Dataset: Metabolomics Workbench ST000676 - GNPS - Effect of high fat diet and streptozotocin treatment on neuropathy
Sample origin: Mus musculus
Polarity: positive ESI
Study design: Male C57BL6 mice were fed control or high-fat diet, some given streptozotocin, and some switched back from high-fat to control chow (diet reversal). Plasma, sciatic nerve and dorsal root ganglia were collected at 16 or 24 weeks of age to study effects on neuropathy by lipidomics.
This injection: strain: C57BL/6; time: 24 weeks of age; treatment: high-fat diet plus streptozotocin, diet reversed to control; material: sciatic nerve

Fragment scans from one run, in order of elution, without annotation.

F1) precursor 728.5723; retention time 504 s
265.2570 (7), 293.2191 (7), 311.2365 (10), 313.2755 (8), 339.2902 (217), 383.3135 (122), 390.2766 (110), 455.3075 (31), 462.3048 (11), 464.3226 (8), 587.5404 (50), 623.4969 (21), 623.5264 (7), 710.5686 (12), 711.5488 (16), 728.5673 (999)

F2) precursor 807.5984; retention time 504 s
59.0623 (17), 184.0718 (130), 185.0722 (28), 185.0855 (36), 507.3987 (13), 535.4171 (20), 546.4614 (28), 576.4930 (7), 624.5755 (15), 666.5995 (30), 790.6541 (8), 790.6851 (37), 807.5997 (999)

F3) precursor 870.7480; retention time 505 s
59.0635 (34), 184.0736 (21), 264.2697 (33), 614.6209 (35), 632.6329 (148), 650.6425 (28), 794.6847 (357), 812.6949 (114), 867.9651 (15), 870.7435 (999)

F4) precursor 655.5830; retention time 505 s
355.2853 (148), 356.2884 (162), 381.2993 (530), 382.3046 (707), 383.3146 (326), 384.3195 (415), 409.3311 (118), 410.3332 (155), 549.4894 (135), 550.4924 (999), 578.5210 (138)

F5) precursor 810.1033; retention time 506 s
184.0704 (341), 264.2686 (409), 390.2622 (213), 392.2885 (516), 419.3472 (999), 421.3631 (163), 421.3829 (142), 423.3865 (148), 542.3549 (251), 612.5930 (400), 626.5719 (202), 629.6163 (406), 630.6263 (819), 669.6228 (744), 774.6655 (250), 791.6538 (657), 792.6677 (777), 792.7028 (354)

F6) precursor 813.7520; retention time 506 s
184.0738 (84), 264.2686 (138), 265.2724 (105), 603.6255 (35), 614.6244 (42), 615.6259 (198), 617.6409 (38), 632.6331 (134), 633.6363 (510), 651.6484 (110), 795.6878 (999)

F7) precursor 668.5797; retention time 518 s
369.2995 (89), 381.2971 (16), 383.3158 (21), 395.3130 (296), 397.3293 (189), 409.3291 (60), 423.3453 (60), 549.4833 (392), 563.5016 (103), 577.5159 (17), 632.6206 (18), 633.5662 (20), 650.6435 (59), 651.5508 (19), 668.5812 (999)

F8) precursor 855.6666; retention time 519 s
184.0728 (103), 683.5968 (49), 713.6505 (22), 714.6415 (390), 807.5906 (66), 839.6964 (24), 844.6726 (738), 845.6783 (30), 855.6759 (999)

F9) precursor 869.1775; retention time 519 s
184.0719 (628), 663.6162 (65), 683.5928 (160), 685.6004 (281), 807.5580 (71), 807.5967 (110), 808.5967 (106), 809.5775 (260), 809.6057 (150), 810.6180 (60), 833.6026 (155), 834.6067 (97), 844.6743 (849), 845.6780 (712), 865.8866 (49), 866.6577 (999), 867.6625 (893), 869.1744 (685)

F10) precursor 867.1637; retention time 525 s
146.9822 (96), 661.6123 (238), 662.6140 (35), 683.5949 (712), 684.5978 (120), 807.5864 (999), 808.5880 (246), 863.8931 (31), 867.1625 (220)

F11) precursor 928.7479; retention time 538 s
184.0734 (63), 868.6097 (139), 870.6940 (999), 928.7482 (302)

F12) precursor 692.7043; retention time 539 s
59.0637 (80), 247.2532 (21), 301.1487 (23), 302.1557 (31), 413.2647 (108), 413.2856 (26), 414.2720 (179), 577.5177 (613), 656.6293 (22), 692.6997 (999)

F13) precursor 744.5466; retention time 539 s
184.0751 (114), 287.2390 (42), 308.2937 (410), 337.2667 (34), 339.2910 (415), 341.3053 (51), 406.3124 (31), 423.3851 (176), 445.3304 (42), 564.5367 (40), 603.5325 (999), 629.5455 (323), 709.6091 (74), 726.5463 (128), 726.5949 (89), 727.6254 (66)

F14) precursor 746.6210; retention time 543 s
184.0720 (447), 310.3075 (63), 339.2892 (102), 473.3567 (74), 575.5010 (999), 605.5521 (816), 711.6316 (78), 744.2170 (33)

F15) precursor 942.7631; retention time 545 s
184.0735 (56), 859.6888 (47), 872.7180 (35), 884.7087 (999), 942.7571 (266)

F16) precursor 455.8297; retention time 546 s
321.2094 (999), 407.3190 (244), 455.8325 (399)

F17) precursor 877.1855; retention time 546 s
184.0733 (999), 185.0769 (375), 186.0784 (326), 187.0807 (92), 691.6482 (209), 841.7240 (97), 858.6738 (90), 858.6995 (222), 858.7271 (98), 859.6948 (207), 859.7287 (121), 872.6892 (242), 872.7279 (278), 873.7079 (438), 873.8965 (99), 873.9723 (144), 874.7177 (220), 877.1983 (442)

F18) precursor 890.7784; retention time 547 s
337.2774 (30), 573.4859 (222), 575.5002 (323), 576.5098 (26), 577.5135 (49), 590.4662 (28), 591.5012 (62), 593.5169 (27), 599.4941 (65), 599.5214 (46), 601.5183 (296), 603.5414 (77), 617.5073 (92), 619.5237 (34), 855.7379 (797), 872.7120 (25), 873.7554 (348), 890.7742 (999)

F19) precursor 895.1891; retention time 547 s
146.9818 (89), 689.6396 (280), 690.6448 (44), 711.6259 (793), 712.6284 (169), 835.6182 (999), 836.6187 (364), 895.1932 (443)

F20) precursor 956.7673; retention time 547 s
184.0739 (60), 872.7117 (74), 873.7115 (392), 898.7217 (999), 956.7718 (334)

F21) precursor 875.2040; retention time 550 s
124.9999 (36), 184.0733 (999), 185.0763 (268), 186.0779 (90), 689.6428 (63), 690.6465 (36), 871.9209 (44)

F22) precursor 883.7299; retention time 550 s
184.0730 (93), 711.6230 (63), 835.6132 (115), 872.7090 (999), 873.7139 (57)

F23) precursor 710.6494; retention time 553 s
409.3311 (36), 411.3466 (627), 437.3621 (999), 439.3762 (124), 465.3940 (55), 521.4567 (30), 549.4858 (184), 577.5182 (988)

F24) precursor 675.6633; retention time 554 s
360.3522 (227), 640.6275 (999), 658.6384 (34), 675.6657 (109)

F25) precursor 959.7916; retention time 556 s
184.0731 (42), 301.1414 (36), 680.6188 (63), 681.6216 (160), 872.7097 (999), 959.7972 (422)

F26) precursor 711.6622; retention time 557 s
409.3299 (508), 410.3339 (625), 411.3456 (473), 412.3502 (604), 437.3629 (209), 438.3652 (359), 577.5184 (97), 578.5227 (491), 605.5489 (123), 606.5535 (999), 694.6026 (35)

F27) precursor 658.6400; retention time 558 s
360.3500 (162), 640.6282 (999), 658.6451 (256)

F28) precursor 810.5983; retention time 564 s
184.0730 (22), 264.2693 (59), 605.5642 (9), 612.6082 (27), 625.5169 (9), 627.5309 (49), 627.5843 (13), 630.6182 (150), 648.6237 (35), 751.5287 (71), 751.5716 (20), 792.6706 (216), 810.6039 (999)

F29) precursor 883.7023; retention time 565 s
184.0731 (95), 601.5185 (34), 711.6317 (46), 835.6184 (102), 872.7100 (999), 873.7111 (46)

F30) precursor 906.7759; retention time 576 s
59.0627 (9), 575.5008 (18), 577.5179 (195), 589.5198 (47), 591.5350 (18), 603.5280 (33), 605.5584 (17), 606.5297 (11), 607.4957 (105), 615.5354 (53), 617.5652 (9), 633.5046 (154), 635.5400 (13), 857.7315 (13), 871.7754 (129), 889.7574 (23), 903.8815 (12), 906.7863 (999)
